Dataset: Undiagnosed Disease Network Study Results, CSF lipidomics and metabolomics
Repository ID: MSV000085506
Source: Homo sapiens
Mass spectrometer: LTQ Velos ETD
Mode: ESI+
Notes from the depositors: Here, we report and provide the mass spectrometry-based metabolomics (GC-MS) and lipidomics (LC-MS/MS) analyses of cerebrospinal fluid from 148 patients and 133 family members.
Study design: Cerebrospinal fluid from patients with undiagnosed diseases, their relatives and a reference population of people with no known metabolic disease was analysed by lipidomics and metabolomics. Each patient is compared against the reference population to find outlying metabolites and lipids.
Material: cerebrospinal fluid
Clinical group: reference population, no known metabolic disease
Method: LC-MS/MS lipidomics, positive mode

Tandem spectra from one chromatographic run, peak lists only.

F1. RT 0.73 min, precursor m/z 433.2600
275.1760 13
289.2501 13
321.0150 38
323.0053 38
335.1933 16
345.2826 17
348.1036 18
373.2257 31
375.1864 22
389.3409 17
397.2229 22
398.2306 18
415.2237 100
416.2956 100

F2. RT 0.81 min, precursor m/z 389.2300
183.1560 8
269.1706 18
291.1173 11
315.1950 9
327.0439 15
329.0760 39
331.1400 9
331.9861 12
345.1375 20
348.3948 9
353.2633 17
359.1711 10
371.2292 89
372.2531 100

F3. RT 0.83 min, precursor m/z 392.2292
99.0172 11
113.0845 29
149.0791 22
171.0311 11
262.1283 12
279.3466 12
280.2371 29
329.1566 16
332.1261 13
333.1268 16
351.1662 13
357.2849 45
374.2137 46
375.2502 100

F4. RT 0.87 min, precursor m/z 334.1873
97.1332 33
101.1347 47
109.0300 25
113.0945 29
115.1322 42
123.0600 30
149.1559 37
167.1219 24
169.1420 30
171.1045 50
299.0981 30
316.1288 32
317.1223 100
334.1826 24

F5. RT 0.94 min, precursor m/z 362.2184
99.0860 10
113.1542 13
123.1647 6
141.0970 5
157.0479 8
232.1811 8
277.0277 9
299.1129 5
302.2216 7
319.3105 6
327.2222 11
344.1116 14
345.1454 100
362.2143 26

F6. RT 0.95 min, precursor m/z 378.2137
97.0648 66
99.0442 100
113.0606 44
115.0752 62
123.0805 43
136.0937 28
164.1057 34
336.0399 34
352.0489 42
360.1082 44
360.2244 43

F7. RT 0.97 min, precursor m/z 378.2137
97.1356 28
99.0703 35
101.1012 32
111.0926 27
113.0735 45
155.1710 24
248.1162 38
293.1674 24
301.1950 25
318.1778 45
342.2571 28
343.2182 56
360.3634 96
361.1722 100

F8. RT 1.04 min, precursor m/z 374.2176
287.1577 18
291.0791 10
301.1793 11
313.1881 15
315.0640 17
317.0971 21
318.0655 8
319.1293 37
329.3361 13
331.1095 19
333.2437 11
339.1644 11
357.1881 100
358.1351 49

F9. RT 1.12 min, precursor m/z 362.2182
97.1019 8
99.0587 16
101.1336 6
113.1188 12
157.0792 16
181.1807 7
285.2448 9
299.2420 8
302.1577 10
303.1291 10
305.3279 6
327.2142 19
344.4274 28
345.1712 100

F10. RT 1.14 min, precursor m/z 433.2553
127.1468 17
275.1158 29
289.1714 14
319.0355 13
320.8985 35
322.9592 20
345.2233 23
373.1243 44
375.1704 34
389.1141 23
396.9948 25
398.0838 14
415.2174 100
416.1666 95

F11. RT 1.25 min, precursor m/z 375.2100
97.1231 9
287.0762 15
313.1162 12
315.0667 26
316.1013 9
317.1284 19
319.0628 28
329.2007 18
331.2385 23
332.0700 9
339.2032 22
347.2970 11
357.2146 100
358.0764 54

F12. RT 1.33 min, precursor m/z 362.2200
115.1296 6
122.9977 7
157.1581 12
177.2130 5
276.9175 5
285.0706 9
299.2003 6
302.1851 12
303.2274 6
304.1318 4
319.2531 7
327.0988 17
344.2069 27
345.1452 100

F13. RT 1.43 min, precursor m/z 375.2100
275.0923 8
277.2279 9
287.1292 8
298.2838 12
301.0964 10
315.0776 32
317.0886 11
319.1745 26
329.2294 13
331.1525 19
339.2519 9
340.3316 16
357.1867 100
358.1618 46

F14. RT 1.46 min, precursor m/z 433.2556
275.2387 28
313.1707 14
320.8772 28
323.0103 33
335.1053 13
345.2503 25
373.1255 32
375.1336 35
387.4265 16
389.1981 19
391.4672 12
397.4769 13
415.2039 100
416.3080 78

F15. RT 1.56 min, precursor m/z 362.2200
99.0147 14
111.1024 5
113.1134 14
123.1286 9
157.1024 13
169.1962 7
281.1273 6
285.1882 6
299.2390 7
302.1837 7
317.1845 6
327.1677 13
344.1618 24
345.2339 100

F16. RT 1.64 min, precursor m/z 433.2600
275.1527 16
319.0330 14
320.9591 24
322.7470 11
329.1955 11
333.2173 11
345.1241 14
373.0273 42
375.1633 20
389.2338 15
391.3680 12
398.3006 25
415.1996 97
416.2411 100

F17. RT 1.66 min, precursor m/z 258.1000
199.2119 4
212.1379 6
213.1818 7
223.1966 7
241.1176 100

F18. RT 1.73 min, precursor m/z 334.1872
97.0750 37
101.0749 34
109.1123 19
113.1395 30
115.1340 28
131.1243 14
141.1488 14
155.0894 15
169.1043 35
171.1637 37
257.1355 18
299.1671 22
316.1357 28
317.1275 100

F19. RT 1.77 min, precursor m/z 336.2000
99.1215 16
101.0798 13
115.0711 17
123.1516 22
131.1212 16
173.1304 13
248.2318 14
276.2247 24
277.1370 15
278.2154 12
300.2514 17
301.1328 53
318.2235 79
319.1242 100

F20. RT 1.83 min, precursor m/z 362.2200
95.1314 5
97.1026 9
99.0849 9
113.0432 11
123.1060 8
157.1265 11
285.2491 5
299.1540 6
302.2202 11
317.1415 6
327.1467 25
344.2202 22
345.1237 100
362.2190 17

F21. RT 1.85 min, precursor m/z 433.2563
141.1524 15
275.1586 19
289.2805 15
313.1843 15
320.9399 36
323.0115 20
345.2161 19
371.1422 14
373.1154 29
375.1923 23
397.2985 23
398.2859 11
415.2009 100
416.2416 71

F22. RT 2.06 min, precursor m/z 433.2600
275.0625 23
289.2221 19
313.3292 12
321.0428 20
323.0406 26
345.2390 24
373.0709 37
375.1431 28
389.2136 22
397.0981 15
398.2029 19
415.2655 100
416.3055 79
424.8105 19

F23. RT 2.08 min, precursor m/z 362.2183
97.0085 9
99.1150 11
101.1103 8
113.0998 10
115.1490 7
123.1486 6
157.1406 8
302.2629 15
303.0493 10
304.3167 6
319.1683 6
327.2789 12
344.1130 23
345.1166 100

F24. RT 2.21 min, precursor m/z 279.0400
183.0459 50
197.0879 52
201.0749 67
215.0802 87
228.9912 19
243.0400 22
247.0019 63
261.0148 100

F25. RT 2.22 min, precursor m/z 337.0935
169.0884 6
235.1860 7
253.2296 13
257.0049 6
277.2144 10
291.1830 15
293.2492 5
294.2437 23
301.0409 12
302.0681 5
305.1152 10
309.2311 5
319.1642 100
320.1172 12

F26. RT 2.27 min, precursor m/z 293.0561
197.0651 39
215.0474 98
242.9889 14
260.9914 100
274.9985 58

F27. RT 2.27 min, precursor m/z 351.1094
156.0839 16
163.1201 11
164.2147 23
171.1797 47
210.2255 100
211.0893 68
218.2085 22
293.1133 80
304.3361 13
305.2971 12
308.1729 23
330.2852 11
333.3181 46
334.1007 11

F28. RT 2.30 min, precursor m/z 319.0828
183.1048 36
199.2407 24
201.1009 25
226.1928 19
241.1071 19
259.1270 33
272.2884 30
273.0733 25
283.2496 24
299.2164 24
300.2836 59
301.2332 100
302.2263 21
309.7048 25

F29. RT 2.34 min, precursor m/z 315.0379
136.1381 10
183.0913 3
187.2156 5
218.9988 6
255.1451 7
269.1619 3
280.2645 5
282.9934 100
284.0114 5
285.0590 3
287.1830 8
296.1568 11
297.1686 56
298.1387 19

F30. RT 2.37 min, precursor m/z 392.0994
114.0614 100
132.0522 70
260.9974 45
279.1409 5
293.0837 7
332.2119 3
335.0658 6
336.1540 14
337.0116 9
360.1303 5
374.2241 5
375.2197 6
384.2456 17
